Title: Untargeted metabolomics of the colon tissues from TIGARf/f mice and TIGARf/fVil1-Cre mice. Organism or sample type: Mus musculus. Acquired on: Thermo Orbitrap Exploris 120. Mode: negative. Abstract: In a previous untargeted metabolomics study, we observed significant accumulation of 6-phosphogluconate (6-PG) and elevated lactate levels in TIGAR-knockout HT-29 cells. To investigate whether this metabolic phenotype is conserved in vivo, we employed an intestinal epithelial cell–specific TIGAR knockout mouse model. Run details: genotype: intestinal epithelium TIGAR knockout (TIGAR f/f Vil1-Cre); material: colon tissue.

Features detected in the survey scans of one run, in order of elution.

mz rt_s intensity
148.050 318 3.5e6
146.050 318 3.1e6
936.147 318 1.2e6
204.051 318 9.2e5
214.072 318 7.7e5
146.039 318 6.8e5
817.121 318 6.5e5
146.052 318 5.5e5
119.035 318 4.9e5
548.087 318 9.2e5
316.084 318 5.8e5
96.970 318 5.6e5
165.960 318 4.9e5
866.160 318 4.3e5
146.166 318 4.0e5
201.071 319 1.8e6
442.073 319 1.7e6
116.007 319 1.1e6
306.029 319 8.3e5
262.039 319 7.6e5
78.958 319 5.9e5
330.077 319 5.4e5
203.087 319 3.3e6
134.047 319 1.3e6
241.012 319 9.8e5
323.047 319 5.7e5
464.055 319 5.4e5
317.039 319 4.3e5
273.344 319 4.2e5
244.029 319 4.0e5
569.065 319 1.5e6
724.085 319 5.7e5
98.025 319 5.1e5
351.015 319 4.3e5
428.057 319 2.7e6
89.037 319 4.5e5
321.985 320 5.7e5
70.030 320 4.9e5
678.821 320 4.2e5
163.025 320 1.8e6
72.009 320 9.0e5
450.039 320 7.4e5
175.025 320 5.1e5
72.993 320 5.1e5
444.031 320 5.0e5
135.030 320 4.2e5
315.022 320 3.9e5
105.019 320 2.2e6
193.035 320 1.7e6
133.027 320 1.2e6
269.088 320 1.1e6
173.009 320 9.6e5
272.045 320 5.5e5
272.054 320 5.1e5
195.006 320 4.2e5
597.074 320 3.6e5
363.037 320 3.6e6
133.014 320 2.4e6
362.041 320 9.8e5
96.970 320 6.9e5
259.013 320 6.8e5
207.015 320 5.7e5
159.030 320 5.5e5
231.955 320 5.3e5
103.004 320 5.2e5
605.059 320 4.8e5
280.013 320 4.3e5
125.965 321 8.3e5
303.024 321 7.3e5
115.921 321 7.3e5
143.976 321 6.7e5
636.199 321 6.3e5
113.024 321 5.4e5
346.987 321 4.7e5
309.032 321 1.1e6
331.014 321 7.2e5
426.161 321 3.6e5
114.020 321 2.7e6
448.103 322 5.0e5
478.048 322 4.4e5
280.104 322 4.1e5
154.012 322 3.9e5
261.073 322 1.8e6
231.062 322 1.5e6
147.030 322 1.2e6
83.025 322 6.1e5
217.008 322 6.8e5
274.105 322 5.9e5
134.895 322 4.0e5
124.007 323 6.1e5
112.052 323 2.9e6
133.014 323 2.2e6
225.099 323 1.3e6
75.009 323 1.2e6
133.034 323 6.4e5
200.056 323 2.1e6
141.017 323 1.8e6
345.010 323 5.6e5
146.966 323 3.5e5
168.989 324 9.4e5
188.056 324 5.3e5
156.067 324 3.7e5
377.113 325 1.4e6
124.007 325 1.2e6
134.895 325 4.4e5
179.056 325 1.3e6
85.004 325 4.1e5
128.035 325 1.6e6
224.023 325 1.5e6
566.157 325 1.2e6
194.906 325 6.6e5
146.966 325 6.5e5
357.103 325 5.3e5
161.046 325 5.1e5
144.067 325 3.5e5
296.008 326 2.7e6
141.017 326 2.0e6
239.034 326 1.4e6
253.050 326 4.7e5
112.052 326 2.9e6
316.115 326 6.0e5
304.115 326 4.7e5
134.895 326 4.2e5
261.016 326 3.8e5
128.035 326 2.2e6
130.051 326 1.5e6
170.046 326 1.2e6
156.030 327 8.7e5
201.026 327 8.1e5
144.067 327 5.0e5
231.099 327 3.7e5
168.989 327 8.4e5
142.051 327 5.2e5
351.119 327 4.0e5
112.040 328 6.5e5
73.029 328 1.2e6
182.043 328 9.4e5
168.989 328 9.2e5
142.051 328 8.0e5
116.072 328 6.1e5
259.018 328 5.7e5
78.959 328 1.3e6
360.970 328 1.3e6
111.009 328 1.1e6
371.070 328 4.0e5
156.030 329 2.8e6
115.004 329 2.6e6
337.078 329 1.2e6
182.046 329 6.3e5
272.089 329 1.2e6
273.966 329 8.9e5
83.025 329 6.9e5
111.009 329 3.4e6
382.100 329 1.6e6
134.047 329 7.5e5
128.035 330 8.5e5
168.981 330 6.5e5
532.984 330 5.2e5
554.114 330 5.5e5
509.091 330 3.7e5
99.009 330 3.3e6
196.895 330 2.0e6
365.001 330 1.1e6
250.973 330 1.2e6
271.932 330 9.7e5
105.019 330 8.6e5
371.019 330 7.8e5
268.937 330 5.7e5
240.018 330 5.6e5
541.035 330 5.0e5
537.016 330 4.9e5
363.033 330 4.5e5
402.986 330 3.9e5
412.031 330 3.8e5
258.038 331 1.9e6
366.965 331 1.3e6
252.018 331 1.1e6
298.024 331 6.0e5
519.053 331 3.1e6
88.040 331 2.5e6
408.046 331 1.6e6
401.025 331 8.1e5
800.070 331 6.5e5
134.047 332 9.1e5
687.036 332 5.7e5
211.001 332 1.1e6
695.087 332 9.2e5
364.949 332 8.4e5
390.036 332 1.4e6
559.068 332 1.3e6
369.021 332 9.9e5
402.994 332 8.5e5
201.071 332 6.7e5
954.121 332 5.9e5
101.024 332 2.8e6
302.534 332 2.2e6
203.087 332 1.3e6
563.069 332 6.5e5
225.007 332 5.1e5
145.014 333 1.7e6
